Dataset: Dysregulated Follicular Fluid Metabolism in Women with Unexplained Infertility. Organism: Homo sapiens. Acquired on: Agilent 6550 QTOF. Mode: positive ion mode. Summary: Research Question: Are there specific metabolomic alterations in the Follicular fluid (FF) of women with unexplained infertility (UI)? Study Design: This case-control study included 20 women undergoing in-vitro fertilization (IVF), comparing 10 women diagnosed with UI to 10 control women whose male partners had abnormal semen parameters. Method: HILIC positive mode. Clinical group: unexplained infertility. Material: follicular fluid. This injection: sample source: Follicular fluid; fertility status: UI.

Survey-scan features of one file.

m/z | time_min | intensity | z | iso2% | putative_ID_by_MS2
368.1816 | 14.91 | 1.7e4 | - | - |
423.2236 | 15.63 | 2.0e4 | - | - |
250.0766 | 15.84 | 1.4e4 | - | - |
352.1868 | 15.93 | 2.6e4 | - | - |
297.1452 | 16.14 | 5.0e4 | - | - |
194.1154 | 16.22 | 9.1e3 | - | - |
158.0618 | 16.43 | 2.7e4 | - | - |
175.0884 | 16.43 | 1.6e4 | - | - |
274.2718 | 16.57 | 1.9e4 | 1 | - |
609.2775 | 16.64 | 3.1e5 | 1 | 6 | C33H41N2O9+
816.6355 | 16.64 | 6.5e4 | 1 | - |
772.6096 | 16.64 | 6.3e4 | 1 | - |
860.6613 | 16.64 | 6.1e4 | 1 | - |
728.5834 | 16.64 | 5.9e4 | - | - |
684.5571 | 16.64 | 5.2e4 | - | - |
904.6877 | 16.64 | 4.9e4 | - | - |
413.2629 | 16.64 | 4.8e4 | 1 | - |
571.4251 | 16.64 | 4.5e4 | 2 | - |
593.4383 | 16.64 | 4.3e4 | 2 | - |
640.5311 | 16.64 | 4.3e4 | - | - |
549.4117 | 16.64 | 4.1e4 | 2 | - |
615.4514 | 16.64 | 3.9e4 | 2 | - |
948.7131 | 16.64 | 3.8e4 | 1 | - |
527.3991 | 16.64 | 3.6e4 | 2 | - |
596.5050 | 16.64 | 3.5e4 | - | - |
637.4637 | 16.64 | 3.4e4 | 2 | - |
505.3859 | 16.64 | 3.0e4 | - | - |
338.3386 | 16.64 | 2.9e4 | 1 | - |
391.2809 | 16.64 | 2.8e4 | - | - |
659.4770 | 16.64 | 2.8e4 | 2 | - |
552.4793 | 16.64 | 2.6e4 | - | - |
992.7387 | 16.64 | 2.6e4 | - | - |
681.4897 | 16.64 | 2.2e4 | 2 | - |
483.3732 | 16.64 | 1.9e4 | - | - |
703.5026 | 16.64 | 1.9e4 | 2 | - |
323.1735 | 16.64 | 1.7e4 | - | - |
508.4531 | 16.64 | 1.7e4 | - | - |
725.5158 | 16.64 | 1.2e4 | - | - |
747.5280 | 16.64 | 9.3e3 | - | - |
441.2943 | 16.70 | 1.1e5 | 1 | - |
419.3123 | 16.70 | 8.1e4 | 1 | - |
116.1059 | 16.70 | 2.6e4 | - | - |
493.3479 | 16.77 | 5.4e4 | 1 | - |
469.3251 | 16.77 | 4.6e4 | 1 | - |
488.3910 | 16.77 | 4.5e4 | 1 | - |
327.2503 | 16.77 | 4.0e4 | - | - |
447.3433 | 16.77 | 3.2e4 | - | - |
531.4031 | 16.77 | 1.2e4 | - | - |
521.3772 | 16.85 | 2.1e4 | - | - |
516.4210 | 16.85 | 2.0e4 | 1 | - |
355.2811 | 16.85 | 9.2e3 | - | - |
415.1407 | 16.91 | 9.4e3 | 1 | - |
537.5316 | 16.98 | 8.7e4 | 1 | 6 |
663.4494 | 16.98 | 5.0e4 | 1 | 10 | C42H64O4P+
559.5129 | 16.98 | 2.6e4 | 1 | - | C34H68N2NaO2+
537.3909 | 16.98 | 2.0e4 | 1 | - |
778.5476 | 16.98 | 9.3e3 | 1 | - |
565.5627 | 17.04 | 8.6e4 | 1 | 6 | C36H73N2O2+
164.9281 | 17.04 | 2.5e4 | - | - |
587.5441 | 17.04 | 2.4e4 | 1 | 9 |
249.0747 | 17.13 | 1.2e5 | - | - |
647.4540 | 17.13 | 9.0e3 | 1 | - |
593.5931 | 17.18 | 1.7e4 | 1 | - |
421.2081 | 17.26 | 9.8e3 | - | - |
217.1684 | 17.32 | 3.2e5 | 1 | - |
279.1346 | 17.32 | 4.2e4 | 1 | - |
350.1712 | 17.32 | 3.4e4 | 1 | - |
320.1608 | 17.32 | 2.0e4 | - | - |
250.9856 | 17.32 | 1.6e4 | - | - |
257.1988 | 17.32 | 1.5e4 | 1 | - |
364.1872 | 17.32 | 1.0e4 | 1 | - |
405.2130 | 17.32 | 9.5e3 | 1 | - |
298.1471 | 17.32 | 9.1e3 | - | - |
336.1560 | 17.40 | 2.4e4 | - | - |
334.1766 | 17.40 | 1.1e4 | 1 | - |
275.1028 | 17.46 | 2.9e4 | - | - |
305.1112 | 17.46 | 1.2e4 | 1 | - |
896.7637 | 17.53 | 2.9e4 | 1 | - |
234.0749 | 17.53 | 1.2e4 | - | - |
469.1305 | 17.53 | 9.0e3 | 1 | - |
455.1152 | 17.59 | 4.9e4 | 1 | 10 |
898.7780 | 17.59 | 4.7e4 | 1 | - |
820.7324 | 17.59 | 1.7e4 | 1 | - |
794.7167 | 17.59 | 1.6e4 | 1 | - |
872.7634 | 17.59 | 1.6e4 | 1 | - |
454.1187 | 17.59 | 1.1e4 | - | - |
903.7324 | 17.59 | 1.0e4 | 1 | - |
782.7161 | 17.59 | 9.8e3 | 1 | 17 |
806.7165 | 17.59 | 9.6e3 | 1 | - |
768.7008 | 17.59 | 9.5e3 | 1 | - |
463.1008 | 17.59 | 9.3e3 | 1 | - |
900.7937 | 17.68 | 3.6e4 | 1 | - |
874.7789 | 17.68 | 2.8e4 | 1 | - |
822.7481 | 17.68 | 2.8e4 | 1 | - |
848.7638 | 17.68 | 2.7e4 | 1 | - |
796.7318 | 17.68 | 1.8e4 | 1 | - |
361.0913 | 17.68 | 1.7e4 | - | - |
810.7471 | 17.68 | 1.7e4 | 1 | 13 |
836.7630 | 17.68 | 1.6e4 | 1 | - |
808.7324 | 17.68 | 1.6e4 | 1 | - |
834.7477 | 17.68 | 1.3e4 | 1 | - |
876.7947 | 17.74 | 3.9e4 | 1 | - |
850.7792 | 17.74 | 3.5e4 | 1 | 29 |
902.8096 | 17.74 | 3.1e4 | 1 | - | C57H108NO6+
824.7623 | 17.74 | 1.9e4 | 1 | 16 |
200.0926 | 17.87 | 9.0e3 | - | - |
135.0091 | 18.03 | 1.9e4 | 1 | - |
137.0247 | 18.03 | 1.4e4 | 1 | - |
159.0457 | 18.11 | 7.6e4 | 1 | 4 |
177.0560 | 18.11 | 2.6e4 | 1 | - |
250.9862 | 22.01 | 3.3e5 | 1 | - |
272.9673 | 22.01 | 1.2e5 | - | - |
294.9493 | 22.01 | 8.0e4 | - | - |
265.0012 | 22.01 | 3.7e4 | - | - |
310.9228 | 22.01 | 3.4e4 | - | - |
223.9747 | 22.01 | 2.1e4 | - | - |
241.1461 | 22.16 | 4.0e4 | 1 | 6 |
371.1597 | 22.49 | 1.6e4 | 1 | - |
357.1442 | 22.55 | 1.9e4 | 1 | 7 |
